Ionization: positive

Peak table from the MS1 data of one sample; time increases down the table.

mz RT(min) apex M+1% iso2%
552.535 14.02 4.0e1 - -
427.387 14.02 3.5e1 - -
534.492 14.02 3.3e1 - -
508.475 14.02 3.2e1 - -
153.958 14.02 3.1e1 - -
584.459 14.03 5.5e1 42 -
540.436 14.03 4.2e1 - -
572.448 14.04 5.7e1 - -
508.470 14.04 3.7e1 - -
423.343 14.04 3.6e1 - -
760.552 14.04 3.5e1 - -
424.374 14.05 8.2e1 - -
528.406 14.05 6.8e1 - -
572.433 14.05 5.1e1 - -
571.450 14.05 5.0e1 - -
490.423 14.05 4.7e1 - -
597.456 14.05 3.7e1 - -
284.909 14.05 3.4e1 - -
474.396 14.05 3.2e1 - -
482.399 14.06 1.1e2 36 -
454.370 14.06 4.9e1 - -
466.429 14.06 4.2e1 - -
600.458 14.06 3.5e1 - -
451.400 14.06 3.4e1 - -
804.580 14.06 3.3e1 - -
659.502 14.07 5.4e1 - -
421.351 14.07 4.3e1 - -
498.386 14.07 4.0e1 - -
542.418 14.08 4.9e1 - -
540.438 14.09 4.5e1 - -
520.475 14.10 4.3e1 - -
564.529 14.10 3.8e1 - -
747.551 14.10 3.7e1 - -
484.380 14.10 8.2e1 - -
659.494 14.10 5.7e1 - -
510.488 14.10 3.1e1 - -
527.421 14.11 4.8e1 - -
451.391 14.11 3.7e1 - -
477.417 14.11 3.2e1 - -
487.367 14.12 3.6e1 - -
524.505 14.12 3.5e1 - -
578.552 14.12 3.2e1 - -
550.508 14.13 4.3e1 - -
578.544 14.13 3.5e1 - -
590.550 14.13 3.4e1 - -
186.980 14.14 8.1e1 - -
476.414 14.14 4.9e1 - -
366.318 14.14 4.6e1 - -
380.324 14.14 3.8e1 - -
658.493 14.15 1.3e2 - -
716.535 14.15 4.6e1 - -
678.225 14.15 4.5e1 - -
628.489 14.15 4.4e1 - -
510.486 14.15 4.0e1 - -
534.482 14.15 3.9e1 - -
412.385 14.15 3.9e1 - -
149.952 14.15 3.8e1 - -
142.992 14.15 3.6e1 - -
438.393 14.16 1.2e2 - -
313.907 14.16 3.1e1 - -
584.472 14.16 4.4e1 - -
494.458 14.16 4.3e1 - -
453.409 14.16 4.0e1 - -
483.402 14.16 3.8e1 - -
661.212 14.17 1.2e2 51 11
422.368 14.17 5.4e1 - -
243.888 14.17 5.0e1 - -
145.957 14.17 4.5e1 - -
490.434 14.17 4.0e1 - -
335.274 14.17 3.8e1 - -
528.404 14.18 6.9e1 - -
556.444 14.18 5.8e1 - -
550.522 14.18 4.5e1 - -
366.314 14.18 4.1e1 - -
394.340 14.18 3.8e1 - -
534.492 14.18 3.8e1 - -
560.496 14.18 3.3e1 - -
377.319 14.19 4.2e1 - -
616.457 14.19 4.0e1 - -
462.398 14.20 5.9e1 - -
436.389 14.20 5.6e1 - -
165.990 14.20 3.5e1 - -
570.447 14.21 1.4e2 - -
536.503 14.21 5.1e1 47 -
474.397 14.21 5.0e1 47 -
443.325 14.21 4.4e1 - -
141.960 14.21 4.3e1 - -
284.908 14.21 4.3e1 - -
428.409 14.21 3.9e1 - -
426.398 14.21 5.3e1 - -
512.401 14.21 4.6e1 - -
542.424 14.21 4.4e1 - -
465.398 14.22 5.5e1 - -
564.536 14.22 5.1e1 49 -
678.242 14.22 4.8e1 - -
548.498 14.22 4.1e1 - -
576.531 14.22 3.7e1 56 -
479.427 14.22 3.3e1 - -
356.382 14.23 5.5e1 - -
556.435 14.23 4.6e1 - -
451.403 14.23 4.2e1 - -
546.484 14.23 3.3e1 - -
156.990 14.24 3.3e1 - -
409.365 14.24 3.2e1 - -
441.417 14.24 3.2e1 - -
614.467 14.25 1.3e2 45 -
141.984 14.25 8.1e1 - -
492.440 14.25 5.3e1 50 -
496.429 14.26 8.3e1 - -
424.373 14.26 7.8e1 - -
158.967 14.26 4.6e1 - -
574.504 14.26 3.7e1 - -
606.582 14.26 3.6e1 - -
223.989 14.27 8.8e1 - -
532.470 14.27 3.8e1 - -
487.367 14.27 3.8e1 - -
379.299 14.27 3.1e1 - -
526.422 14.27 1.3e2 - -
466.429 14.27 8.8e1 - -
154.974 14.27 3.4e1 - -
590.553 14.28 3.5e1 - -
111.521 14.29 9.5e1 - -
478.429 14.29 7.4e1 - -
243.883 14.29 5.1e1 - -
425.382 14.29 4.1e1 - -
703.518 14.30 3.8e1 - -
465.401 14.31 5.4e1 - -
366.313 14.31 4.9e1 - -
284.910 14.31 4.5e1 - -
479.438 14.31 3.5e1 - -
528.413 14.32 8.3e1 - -
538.515 14.32 4.4e1 - -
580.570 14.32 3.9e1 - -
445.314 14.32 3.6e1 - -
144.983 14.32 3.5e1 - -
145.954 14.32 3.3e1 - -
426.403 14.32 6.0e1 - -
468.440 14.32 5.9e1 - -
453.410 14.32 5.7e1 - -
158.964 14.32 3.9e1 - -
411.355 14.32 3.6e1 - -
446.361 14.32 3.3e1 - -
659.489 14.33 4.3e1 - -
412.386 14.33 4.0e1 - -
154.971 14.33 3.3e1 - -
790.560 14.34 3.9e1 - -
149.026 14.34 3.3e1 - -
537.508 14.35 3.6e1 - -
491.425 14.35 3.5e1 - -
703.525 14.35 3.4e1 - -
628.471 14.35 3.4e1 - -
450.399 14.36 9.3e1 - -
186.983 14.36 7.7e1 - -
480.443 14.36 5.8e1 - -
506.452 14.36 5.0e1 - -
508.470 14.36 4.7e1 - -
401.279 14.36 3.8e1 - -
482.409 14.37 1.2e2 - -
614.467 14.37 1.0e2 - -
484.378 14.37 9.0e1 - -
488.406 14.37 5.0e1 - -
564.528 14.37 4.8e1 - -
566.546 14.37 4.3e1 - -
434.367 14.37 3.7e1 - -
142.994 14.37 3.5e1 - -
634.602 14.37 3.2e1 - -
556.435 14.38 5.2e1 - -
460.391 14.38 3.7e1 - -
507.461 14.38 3.2e1 - -
553.417 14.38 3.1e1 - -
658.501 14.38 8.4e1 - -
496.485 14.38 4.4e1 - -
477.415 14.38 3.4e1 - -
396.339 14.39 5.3e1 - -
284.912 14.39 5.2e1 - -
530.458 14.39 4.0e1 - -
514.442 14.39 3.6e1 - -
409.356 14.39 3.3e1 - -
414.400 14.39 3.3e1 - -
536.502 14.40 5.2e1 - -
586.497 14.40 3.1e1 - -
528.401 14.41 8.4e1 - -
512.406 14.41 5.4e1 - -
527.429 14.41 4.8e1 - -
421.341 14.41 4.7e1 - -
534.483 14.41 4.2e1 - -
479.426 14.41 4.2e1 - -
484.374 14.42 8.9e1 34 -
574.511 14.42 5.0e1 - -
411.362 14.42 3.7e1 - -
186.979 14.43 8.3e1 - -
508.477 14.43 5.1e1 - -
556.449 14.43 4.7e1 - -
505.441 14.43 3.7e1 - -
570.444 14.43 1.1e2 - -
482.398 14.43 9.3e1 - -
512.501 14.43 3.7e1 - -
495.461 14.43 3.7e1 - -
716.540 14.43 3.3e1 - -
469.441 14.43 3.3e1 - -
567.556 14.43 3.2e1 - -
622.606 14.43 3.1e1 - -
462.403 14.44 6.2e1 - -
448.385 14.44 5.9e1 - -
467.428 14.44 5.2e1 - -
463.401 14.44 4.0e1 - -
672.497 14.44 3.9e1 - -
539.516 14.44 3.6e1 - -
490.426 14.45 7.9e1 - -
366.313 14.45 5.8e1 - -
540.433 14.45 5.2e1 - -
790.570 14.45 4.5e1 - -
477.409 14.45 4.4e1 - -
598.495 14.45 3.7e1 - -
703.515 14.45 3.3e1 - -
243.885 14.46 6.0e1 - -
746.538 14.46 6.0e1 - -
571.451 14.46 5.2e1 - -
530.451 14.46 4.8e1 - -
479.437 14.46 4.5e1 - -
456.442 14.46 4.2e1 - -
460.375 14.46 3.2e1 - -
591.543 14.46 3.2e1 - -
408.356 14.47 7.1e1 - -
506.463 14.47 5.6e1 - -
524.505 14.47 5.5e1 - -
474.403 14.47 5.5e1 - -
590.545 14.47 4.8e1 - -
410.357 14.48 8.9e1 - -
468.442 14.48 7.8e1 - -
439.389 14.48 5.1e1 - -
394.343 14.48 4.9e1 - -
443.327 14.48 4.8e1 - -
500.405 14.48 3.7e1 - -
241.885 14.48 3.6e1 - -
367.186 14.48 3.3e1 - -
245.883 14.49 4.0e1 - -
529.411 14.49 5.2e1 - -
703.522 14.49 4.1e1 - -
186.983 14.50 7.6e1 - -
504.441 14.50 6.5e1 - -
534.492 14.50 6.0e1 - -
560.502 14.50 5.0e1 - -
425.384 14.50 4.1e1 - -
558.489 14.51 3.9e1 - -
100.013 14.51 3.3e1 - -
553.534 14.51 3.3e1 - -
462.397 14.52 6.6e1 - -
439.397 14.52 5.7e1 - -
491.434 14.52 5.0e1 - -
420.357 14.52 3.3e1 - -
438.389 14.53 1.4e2 - -
556.451 14.53 5.8e1 - -
628.468 14.53 4.7e1 - -
223.987 14.54 8.5e1 - -
508.479 14.54 8.1e1 - -
566.543 14.54 7.0e1 - -
479.430 14.54 5.7e1 - -
448.389 14.54 5.2e1 - -
505.449 14.54 5.0e1 - -
524.497 14.54 7.6e1 - -
488.413 14.54 6.8e1 - -
578.551 14.54 6.6e1 - -
477.420 14.54 4.7e1 - -
427.397 14.54 3.9e1 - -
380.322 14.54 3.8e1 - -
503.426 14.54 3.7e1 - -
158.965 14.54 3.5e1 - -
648.618 14.54 3.1e1 - -
462.403 14.55 8.2e1 - -
574.516 14.55 6.7e1 41 -
634.613 14.55 4.8e1 - -
445.325 14.55 4.5e1 - -
535.481 14.55 3.7e1 - -
149.957 14.55 3.2e1 - -
632.590 14.55 3.2e1 - -
502.432 14.56 6.6e1 - -
527.419 14.56 4.8e1 - -
142.991 14.56 4.0e1 - -
579.547 14.56 3.3e1 - -
564.533 14.57 7.1e1 - -
542.431 14.57 6.8e1 - -
470.459 14.57 5.4e1 - -
493.450 14.57 5.1e1 - -
529.426 14.57 5.1e1 - -
421.342 14.57 4.3e1 - -
145.955 14.57 4.1e1 - -
144.983 14.57 3.9e1 - -
614.478 14.58 1.1e2 - -
426.400 14.58 7.1e1 - -
465.417 14.58 7.0e1 - -
594.579 14.58 5.2e1 - -
622.609 14.58 3.9e1 - -
563.525 14.58 3.3e1 - -
424.370 14.59 9.4e1 - -
451.399 14.59 5.8e1 - -
602.547 14.59 5.7e1 - -
512.397 14.59 5.4e1 - -
412.389 14.59 3.7e1 - -
672.520 14.59 3.6e1 - -
582.582 14.59 3.4e1 - -
591.555 14.59 3.4e1 - -
520.475 14.60 7.2e1 - -
498.398 14.60 6.9e1 - -
524.504 14.60 5.9e1 - -
530.454 14.60 5.9e1 - -
379.299 14.60 4.1e1 - -
438.396 14.60 1.2e2 - -
495.468 14.60 4.5e1 - -
519.451 14.60 4.4e1 - -
485.375 14.60 3.9e1 - -
468.443 14.61 1.2e2 - -
528.421 14.61 9.7e1 - -
366.319 14.61 5.3e1 - -
394.342 14.61 3.8e1 - -
409.352 14.61 3.1e1 - -
186.979 14.62 7.7e1 - -
474.403 14.62 5.5e1 - -
428.417 14.62 5.0e1 - -
558.494 14.62 3.6e1 - -
489.413 14.62 3.5e1 - -
496.453 14.63 9.9e1 - -
450.405 14.63 8.8e1 - -
538.521 14.63 8.6e1 - -
408.361 14.63 6.5e1 - -
401.286 14.63 4.1e1 - -
468.366 14.63 4.0e1 - -
485.380 14.63 3.9e1 - -
437.373 14.63 3.3e1 - -
452.415 14.64 1.5e2 - -
548.504 14.64 7.7e1 - -
396.338 14.64 5.5e1 - -
284.913 14.64 4.9e1 - -
544.478 14.64 4.4e1 - -
526.529 14.64 4.1e1 - -
414.405 14.64 3.9e1 - -
460.382 14.64 3.8e1 - -
410.351 14.65 9.1e1 - -
552.536 14.65 8.8e1 - -
436.382 14.65 6.7e1 - -
463.395 14.65 4.9e1 - -
519.457 14.65 4.4e1 - -
440.416 14.65 1.1e2 38 -
590.548 14.65 6.5e1 - -
465.411 14.65 6.5e1 - -
527.426 14.65 5.3e1 - -
456.442 14.66 7.3e1 - -
453.413 14.66 7.3e1 - -
484.478 14.66 4.9e1 - -
547.487 14.66 4.6e1 - -
494.463 14.67 1.0e2 - -
516.444 14.67 7.1e1 - -
484.470 14.68 5.1e1 - -
632.586 14.68 4.6e1 - -
256.262 14.69 6.3e1 - -
654.311 14.69 4.7e1 - -
335.276 14.69 4.3e1 - -
630.571 14.69 3.7e1 - -
570.452 14.70 1.2e2 - -
528.412 14.70 1.0e2 - -
540.426 14.70 6.2e1 - -
592.571 14.70 6.1e1 - -
498.500 14.70 3.9e1 - -
644.589 14.70 3.6e1 - -
610.614 14.70 3.2e1 - -
544.470 14.70 5.6e1 52 -
537.509 14.70 5.3e1 - -
421.346 14.70 4.9e1 - -
500.414 14.70 4.4e1 - -
432.347 14.70 3.1e1 - -
790.577 14.70 3.1e1 - -
482.457 14.71 1.2e2 - -
548.502 14.71 8.0e1 - -
592.565 14.71 7.3e1 - -
582.587 14.71 5.0e1 - -
102.129 14.71 5.0e1 - -
486.394 14.71 4.3e1 - -
642.571 14.71 3.9e1 - -
412.385 14.71 3.9e1 - -
149.025 14.71 3.7e1 - -
501.419 14.71 3.2e1 - -
479.436 14.72 8.2e1 - -
606.577 14.72 6.4e1 - -
558.486 14.72 5.4e1 - -
514.421 14.72 4.4e1 - -
420.358 14.72 3.5e1 - -
747.532 14.72 3.3e1 - -
589.532 14.72 3.2e1 - -
578.550 14.73 8.5e1 - -
516.442 14.73 8.5e1 - -
510.482 14.73 8.2e1 - -
566.552 14.73 7.0e1 - -
426.407 14.73 6.6e1 - -
606.586 14.73 6.0e1 - -
394.345 14.73 4.5e1 - -
531.455 14.73 4.1e1 - -
143.962 14.74 1.0e2 - -
502.436 14.74 6.9e1 - -
560.500 14.74 6.8e1 - -
477.415 14.74 6.1e1 - -
